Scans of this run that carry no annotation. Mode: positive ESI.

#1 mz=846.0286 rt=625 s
msms <- data.frame(x = c(547.471, 810.665, 184.074, 574.491, 660.589, 660.609, 548.508, 648.629, 828.703, 575.496, 548.484, 549.481, 185.076),
  rel_int = c(100, 73, 70, 56, 55, 41, 38, 33, 31, 15, 15, 8, 7))

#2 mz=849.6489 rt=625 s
msms <- data.frame(x = c(576.505, 575.501, 552.505, 578.520, 550.489, 551.502, 549.485, 577.517, 604.534, 832.744),
  rel_int = c(100, 64, 35, 27, 26, 24, 18, 17, 4, 3))

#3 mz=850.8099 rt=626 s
msms <- data.frame(x = c(577.509, 576.505, 552.505, 551.496, 553.508, 575.502, 579.523, 550.489, 578.519, 549.486, 605.538, 833.749, 604.534),
  rel_int = c(100, 85, 30, 29, 29, 25, 24, 22, 20, 9, 3, 3, 3))

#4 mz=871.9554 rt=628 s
msms <- data.frame(x = c(574.488, 599.494, 854.715, 600.489, 600.518, 598.486, 573.485, 575.496, 184.076, 600.503, 576.504, 577.519, 573.473),
  rel_int = c(100, 62, 60, 50, 35, 35, 28, 25, 19, 9, 8, 4, 4))

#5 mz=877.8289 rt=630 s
msms <- data.frame(x = c(578.514, 577.509, 603.524, 604.527, 579.523, 580.526, 576.504, 602.519, 860.762, 575.498, 605.539, 606.542, 601.515, 842.753, 874.980, 574.486, 59.064, 265.248),
  rel_int = c(100, 93, 82, 74, 68, 53, 52, 39, 25, 17, 13, 11, 8, 4, 4, 3, 3, 2))

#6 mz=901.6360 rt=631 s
msms <- data.frame(x = c(601.514, 602.518, 603.530, 604.533, 884.772, 600.504, 599.500, 883.770, 628.534, 866.762, 263.237, 606.550, 265.253, 627.530, 339.289, 605.547, 578.519, 898.903, 577.516, 576.504),
  rel_int = c(100, 76, 70, 57, 30, 18, 16, 8, 4, 4, 4, 4, 4, 3, 3, 3, 3, 3, 2, 2))

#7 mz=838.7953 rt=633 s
msms <- data.frame(x = c(565.505, 564.503, 579.522, 578.516, 551.499, 538.487, 553.504, 539.491, 563.495, 552.501, 537.485, 550.490, 577.518, 567.522, 566.517, 593.528, 592.533, 549.483, 523.469, 525.475, 563.522, 593.560, 524.479, 566.538, 821.727),
  rel_int = c(100, 71, 35, 28, 27, 26, 23, 23, 23, 19, 16, 13, 10, 9, 9, 5, 5, 4, 4, 4, 4, 3, 3, 2, 2))

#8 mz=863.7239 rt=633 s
msms <- data.frame(x = c(590.520, 564.504, 576.504, 589.516, 578.520, 563.501, 566.520, 575.501, 577.517, 565.517, 604.535, 592.533, 603.532, 591.531, 562.489, 846.754, 550.487, 561.483, 549.485, 618.551, 548.473),
  rel_int = c(100, 79, 64, 56, 51, 50, 46, 37, 30, 28, 26, 22, 13, 11, 9, 7, 6, 6, 4, 3, 2))

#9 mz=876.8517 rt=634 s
msms <- data.frame(x = c(577.515, 603.531, 575.501, 605.546, 859.769, 579.524, 265.253, 578.525, 576.505, 873.978, 602.519, 549.486, 579.089, 339.289, 575.666),
  rel_int = c(100, 74, 15, 13, 10, 5, 5, 4, 4, 4, 3, 3, 3, 2, 2))

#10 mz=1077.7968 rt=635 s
msms <- data.frame(x = c(1077.790, 195.037, 883.755, 882.767, 881.753, 1017.701, 116.970, 578.523, 856.760, 134.978, 882.723),
  rel_int = c(100, 82, 52, 10, 6, 5, 5, 2, 2, 2, 2))

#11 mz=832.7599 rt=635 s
msms <- data.frame(x = c(535.509, 561.513, 647.603, 724.688, 815.744, 573.495, 537.529, 815.716, 815.764, 559.508, 533.788),
  rel_int = c(100, 56, 33, 27, 27, 20, 11, 10, 9, 8, 3))

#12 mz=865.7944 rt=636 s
msms <- data.frame(x = c(865.786, 577.513, 551.499, 549.481, 579.529, 578.522, 605.551, 578.890, 579.088, 239.238, 59.063, 591.516, 575.655, 265.251, 566.511, 567.531, 565.526, 568.514, 592.521, 579.280, 850.780, 339.294, 313.274, 606.531, 580.518, 584.908, 578.738, 575.739),
  rel_int = c(100, 43, 32, 14, 9, 8, 8, 7, 7, 6, 6, 6, 4, 4, 3, 3, 3, 3, 3, 3, 2, 2, 2, 2, 2, 2, 2, 2))

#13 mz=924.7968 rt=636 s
msms <- data.frame(x = c(924.791, 579.535, 617.549, 623.494, 601.515, 615.534, 577.511, 651.521, 907.752, 603.535, 651.561, 599.495, 311.233, 237.160, 907.797, 603.563, 313.274, 668.442, 239.244, 269.233, 227.177),
  rel_int = c(100, 25, 15, 10, 9, 8, 6, 6, 5, 5, 4, 3, 2, 2, 2, 1, 1, 1, 1, 1, 1))

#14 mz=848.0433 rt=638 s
msms <- data.frame(x = c(574.491, 575.503, 547.471, 548.481, 549.490, 550.494, 662.602, 573.494, 576.503, 550.473, 845.019, 578.509, 602.523, 576.528, 550.524, 263.242, 109.104, 830.715, 576.476, 576.550, 547.514),
  rel_int = c(100, 97, 80, 63, 56, 53, 51, 50, 34, 24, 24, 20, 15, 15, 15, 13, 9, 6, 5, 5, 5))

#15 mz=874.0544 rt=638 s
msms <- data.frame(x = c(576.495, 574.488, 600.503, 602.525, 855.732, 856.746, 575.499, 576.517, 599.495, 601.526, 573.482, 184.073, 855.758, 870.913, 577.509, 575.525, 551.494, 370.760, 688.628, 237.213, 855.694, 602.547, 573.506),
  rel_int = c(100, 63, 63, 58, 53, 49, 47, 33, 32, 29, 24, 24, 21, 14, 11, 9, 8, 7, 6, 4, 3, 3, 3))

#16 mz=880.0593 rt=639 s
msms <- data.frame(x = c(579.523, 580.526, 605.538, 578.519, 606.542, 604.535, 577.512, 862.779, 603.530, 581.537, 576.503, 582.539, 607.553, 608.558, 876.981),
  rel_int = c(100, 78, 64, 62, 58, 31, 22, 7, 6, 6, 6, 4, 4, 3, 2))

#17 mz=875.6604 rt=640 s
msms <- data.frame(x = c(576.505, 577.514, 602.520, 575.499, 578.518, 603.531, 601.514, 690.642, 604.535, 875.649, 858.761, 579.530, 265.253, 263.237, 605.538, 573.506, 339.286, 239.238, 689.626, 689.651),
  rel_int = c(100, 80, 78, 64, 63, 49, 46, 33, 24, 23, 17, 6, 5, 5, 3, 3, 3, 3, 3, 2))

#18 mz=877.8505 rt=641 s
msms <- data.frame(x = c(578.518, 604.534, 577.515, 603.531, 576.504, 580.535, 575.501, 579.532, 606.549, 860.772, 605.549, 874.978, 265.253, 266.256),
  rel_int = c(100, 90, 78, 64, 47, 34, 28, 20, 12, 11, 6, 5, 4, 2))

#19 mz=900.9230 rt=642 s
msms <- data.frame(x = c(601.516, 603.531, 883.770, 599.499, 579.532, 627.531, 577.518, 578.519, 604.534),
  rel_int = c(100, 56, 14, 7, 5, 3, 3, 2, 2))

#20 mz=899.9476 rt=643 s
msms <- data.frame(x = c(602.518, 600.502, 882.755, 601.513, 599.500, 603.531, 577.514, 575.500, 579.532, 605.551, 604.531, 864.743, 265.253, 896.902, 574.494, 617.540, 263.235, 339.294, 340.293, 239.238),
  rel_int = c(100, 72, 54, 48, 37, 35, 31, 19, 18, 8, 7, 6, 4, 3, 3, 3, 3, 3, 3, 3))

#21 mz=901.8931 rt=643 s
msms <- data.frame(x = c(602.518, 601.515, 604.534, 603.531, 884.769, 605.546, 600.503, 866.756, 599.498, 628.534, 265.252),
  rel_int = c(100, 59, 51, 41, 17, 6, 6, 3, 2, 2, 2))

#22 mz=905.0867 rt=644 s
msms <- data.frame(x = c(605.538, 604.534, 603.526, 602.520, 607.553, 606.551, 887.792, 601.516, 631.555, 630.551, 577.509, 901.903, 576.504, 869.781, 575.498, 265.253, 579.522, 578.518, 266.256, 340.293),
  rel_int = c(100, 94, 74, 49, 45, 43, 24, 17, 9, 6, 5, 5, 4, 4, 4, 3, 3, 3, 2, 2))

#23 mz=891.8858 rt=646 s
msms <- data.frame(x = c(592.534, 591.530, 604.535, 618.550, 578.519, 603.531, 617.547, 577.516, 590.520, 576.504, 594.549, 606.550, 575.502, 589.517, 593.548, 620.567, 874.788, 605.549, 619.565, 888.952, 265.253, 564.505, 856.777, 266.257, 339.289),
  rel_int = c(100, 76, 70, 63, 50, 50, 40, 35, 35, 34, 31, 24, 22, 21, 19, 17, 16, 13, 8, 6, 5, 3, 2, 2, 2))

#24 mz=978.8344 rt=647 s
msms <- data.frame(x = c(978.843, 633.577, 896.772, 961.819, 631.562, 551.499, 679.564, 651.531, 705.580, 649.515, 677.547, 623.503, 311.238, 605.545, 895.781, 659.587, 293.227, 313.266, 943.816, 705.611, 895.752),
  rel_int = c(100, 28, 26, 7, 5, 4, 3, 3, 3, 2, 2, 2, 1, 1, 1, 1, 1, 1, 1, 1, 1))

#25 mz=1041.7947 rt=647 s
msms <- data.frame(x = c(1041.788, 195.036, 883.768, 959.802, 1023.989, 116.968, 633.572, 921.815, 883.822, 1024.743, 1024.024, 896.765, 964.685, 921.766, 134.979),
  rel_int = c(100, 84, 13, 12, 7, 4, 4, 3, 3, 3, 3, 2, 2, 2, 2))

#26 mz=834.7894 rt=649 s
msms <- data.frame(x = c(537.520, 561.520, 834.781, 563.534, 535.504, 575.497, 817.752, 549.485, 589.549, 577.512),
  rel_int = c(100, 76, 65, 29, 27, 26, 13, 4, 4, 2))

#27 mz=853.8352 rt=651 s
msms <- data.frame(x = c(853.825, 580.536, 552.505, 579.532, 551.503, 780.755),
  rel_int = c(100, 41, 22, 20, 14, 2))

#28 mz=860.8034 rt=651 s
msms <- data.frame(x = c(563.536, 860.799, 561.521, 587.533, 601.520, 843.766, 575.499, 589.557, 853.843, 675.619, 580.525, 577.527, 603.541, 579.547, 580.546, 565.554, 573.481, 780.747, 551.508, 843.804),
  rel_int = c(100, 81, 49, 39, 12, 12, 10, 9, 6, 5, 3, 3, 3, 2, 2, 2, 2, 2, 2, 2))

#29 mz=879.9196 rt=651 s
msms <- data.frame(x = c(606.550, 578.519, 580.533, 577.516, 605.546, 579.531, 862.790, 552.504, 876.988, 608.563, 265.254, 551.501, 607.565, 550.488, 239.237, 604.609),
  rel_int = c(100, 96, 81, 72, 71, 62, 6, 5, 5, 5, 4, 3, 3, 2, 2, 2))

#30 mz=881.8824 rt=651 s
msms <- data.frame(x = c(580.530, 579.525, 607.555, 608.558, 581.539, 578.520, 582.542, 606.551, 577.516, 605.546, 552.505, 864.792, 878.996, 551.500),
  rel_int = c(100, 94, 87, 74, 66, 50, 49, 44, 13, 11, 3, 3, 3, 2))

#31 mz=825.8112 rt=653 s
msms <- data.frame(x = c(825.812, 552.504, 752.724, 551.502, 823.143),
  rel_int = c(100, 14, 10, 7, 1))

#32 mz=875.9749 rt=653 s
msms <- data.frame(x = c(576.505, 602.518, 578.520, 575.503, 601.516, 577.516, 604.537, 690.647, 858.764, 603.530, 574.493, 872.994, 825.824, 752.739, 689.644, 840.749),
  rel_int = c(100, 74, 59, 53, 35, 31, 21, 17, 15, 12, 3, 3, 2, 2, 2, 2))

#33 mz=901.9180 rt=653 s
msms <- data.frame(x = c(602.518, 604.534, 601.516, 603.532, 884.767, 600.502, 866.754, 599.498, 265.253),
  rel_int = c(100, 46, 44, 23, 15, 4, 3, 2, 2))

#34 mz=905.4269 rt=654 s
msms <- data.frame(x = c(605.546, 603.531, 606.553, 631.564, 604.538, 607.562, 577.517, 575.501, 887.801, 265.253, 632.568, 633.580, 608.567),
  rel_int = c(100, 94, 22, 19, 17, 17, 14, 7, 5, 4, 3, 2, 2))

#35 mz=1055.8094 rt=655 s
msms <- data.frame(x = c(1055.812, 195.036, 631.560, 603.530, 633.575, 629.546, 601.513, 785.600, 657.574, 116.967, 605.547, 575.498, 909.770, 659.586),
  rel_int = c(100, 95, 13, 10, 10, 9, 8, 5, 5, 5, 4, 4, 3, 2))

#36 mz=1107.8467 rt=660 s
msms <- data.frame(x = c(1107.836, 195.036, 949.817, 913.811, 923.793, 867.770, 116.969, 923.765),
  rel_int = c(100, 97, 18, 8, 8, 5, 5, 4))

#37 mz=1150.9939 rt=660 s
msms <- data.frame(x = c(1150.985, 877.721, 851.707, 853.718, 879.735, 551.501, 575.501, 597.483, 573.484, 601.517, 549.484, 577.518, 599.501, 603.527, 571.465, 829.726, 1133.962, 595.467, 569.459, 855.745, 547.468, 827.710, 261.221, 831.732, 855.717, 339.289, 833.702, 835.711),
  rel_int = c(100, 24, 22, 21, 7, 5, 5, 5, 5, 4, 4, 4, 4, 3, 3, 3, 2, 2, 1, 1, 1, 1, 1, 1, 1, 1, 1, 1))

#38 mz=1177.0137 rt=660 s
msms <- data.frame(x = c(1177.001, 877.721, 879.735, 577.515, 903.737, 575.500, 1159.977, 549.486, 855.737, 601.517, 551.501, 599.498, 597.485, 573.483, 603.536, 881.754, 905.750, 853.720, 829.725, 1159.052, 831.733, 857.747, 623.497, 851.705, 261.223, 565.463, 861.725),
  rel_int = c(100, 14, 14, 12, 12, 8, 7, 4, 4, 4, 3, 3, 3, 3, 2, 2, 2, 1, 1, 1, 1, 1, 1, 1, 1, 1, 1))

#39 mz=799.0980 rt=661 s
msms <- data.frame(x = c(411.046, 525.477, 524.471, 217.018, 553.508, 552.504, 523.473, 605.076, 799.099, 551.502, 725.686, 587.059, 725.712),
  rel_int = c(100, 83, 75, 45, 41, 33, 24, 22, 12, 9, 4, 3, 3))

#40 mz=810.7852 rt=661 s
msms <- data.frame(x = c(537.521, 551.502, 793.758, 565.548, 792.669, 523.473, 630.615),
  rel_int = c(100, 22, 8, 6, 4, 3, 2))

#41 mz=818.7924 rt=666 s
msms <- data.frame(x = c(818.793, 547.470, 521.527, 545.528, 760.588, 547.542, 633.586, 573.487, 521.450, 801.695, 573.556, 519.516, 519.496, 545.458, 801.762, 801.847, 575.504, 184.070, 559.561, 523.464, 549.490, 551.487, 519.436, 561.550, 575.580, 263.241, 83.086, 760.547),
  rel_int = c(100, 67, 59, 47, 38, 36, 32, 26, 21, 21, 14, 13, 11, 8, 7, 7, 6, 6, 5, 4, 4, 4, 4, 3, 3, 3, 2, 2))

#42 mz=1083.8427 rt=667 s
msms <- data.frame(x = c(1083.845, 195.036, 659.595, 603.537, 661.611, 685.612, 631.569, 575.502, 601.522, 116.968, 657.580, 687.617, 253.090, 941.860, 933.866),
  rel_int = c(100, 97, 16, 12, 12, 10, 7, 7, 6, 5, 4, 4, 2, 2, 2))

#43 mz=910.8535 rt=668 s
msms <- data.frame(x = c(910.852, 608.561, 609.563, 607.557, 828.710, 610.578, 563.561, 562.558, 637.598, 611.573, 636.592, 635.580, 580.523, 579.531, 606.551, 581.537, 893.814, 907.850, 827.696, 551.505, 578.516, 611.604, 561.566, 628.531, 551.464, 580.552, 578.536, 267.258),
  rel_int = c(100, 16, 14, 12, 9, 9, 5, 5, 5, 5, 4, 4, 4, 4, 4, 3, 3, 2, 2, 2, 1, 1, 1, 1, 1, 1, 1, 1))

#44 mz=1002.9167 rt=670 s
msms <- data.frame(x = c(1002.908, 195.036, 196.040, 59.064, 116.967, 829.721, 984.960, 134.980),
  rel_int = c(100, 50, 6, 4, 3, 3, 1, 1))

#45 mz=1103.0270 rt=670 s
msms <- data.frame(x = c(829.725, 575.502, 549.487, 577.516, 573.485, 831.739, 803.707, 1085.962, 551.500, 547.470, 857.752, 805.725, 603.531, 601.515, 523.468, 801.694, 811.715),
  rel_int = c(100, 66, 64, 40, 28, 25, 25, 23, 22, 16, 13, 8, 7, 5, 4, 3, 2))

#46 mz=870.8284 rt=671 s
msms <- data.frame(x = c(573.484, 599.501, 853.720, 573.557, 575.500, 597.486, 571.474, 853.811, 551.498, 571.549, 549.478, 685.597, 797.789, 184.073, 853.779, 575.584, 337.287, 261.219, 685.622, 581.536, 263.235, 583.533, 835.728, 577.523),
  rel_int = c(100, 72, 46, 44, 41, 18, 13, 11, 10, 8, 8, 8, 7, 6, 5, 4, 4, 4, 4, 3, 3, 3, 3, 2))

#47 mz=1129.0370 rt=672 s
msms <- data.frame(x = c(855.738, 575.500, 829.723, 577.516, 601.516, 831.737, 573.484, 857.751, 1111.974, 603.530, 549.485, 599.499, 551.500, 547.466, 827.704, 883.770, 837.730),
  rel_int = c(100, 84, 39, 31, 28, 26, 24, 23, 21, 14, 13, 11, 6, 4, 3, 3, 3))

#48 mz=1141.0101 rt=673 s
msms <- data.frame(x = c(1141.002, 867.738, 841.724, 587.500, 575.502, 855.734, 577.517, 869.750, 601.515, 603.529, 585.490, 573.489, 599.502, 853.727, 829.723, 843.735, 237.083, 589.515, 857.754, 563.498, 881.760, 549.486, 613.528, 849.740, 559.469, 611.495, 823.711, 884.760),
  rel_int = c(100, 30, 14, 7, 7, 6, 6, 6, 6, 5, 5, 4, 4, 4, 3, 2, 2, 2, 2, 2, 2, 2, 2, 2, 2, 1, 1, 1))

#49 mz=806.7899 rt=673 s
msms <- data.frame(x = c(806.796, 533.526, 535.540, 507.510, 561.557, 563.579, 789.760, 535.466),
  rel_int = c(100, 75, 63, 17, 15, 5, 3, 2))

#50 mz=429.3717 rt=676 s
msms <- data.frame(x = c(429.375, 371.059, 165.091, 195.037, 177.090, 275.206, 59.066, 191.111, 289.211, 268.964, 261.184, 260.963, 137.096, 242.915, 235.067, 116.970, 205.123, 233.157, 163.121, 183.002, 71.087),
  rel_int = c(100, 22, 18, 12, 7, 5, 4, 4, 4, 3, 3, 3, 3, 3, 3, 3, 3, 2, 2, 1, 1))

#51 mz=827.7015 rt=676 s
msms <- data.frame(x = c(827.710, 553.509, 554.508, 552.505, 551.500, 571.469),
  rel_int = c(100, 53, 43, 28, 8, 1))

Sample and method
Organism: Mus musculus
Run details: health: control; method: positive ion mode; genotype: db/m control; material: Sciatic Nerve
Data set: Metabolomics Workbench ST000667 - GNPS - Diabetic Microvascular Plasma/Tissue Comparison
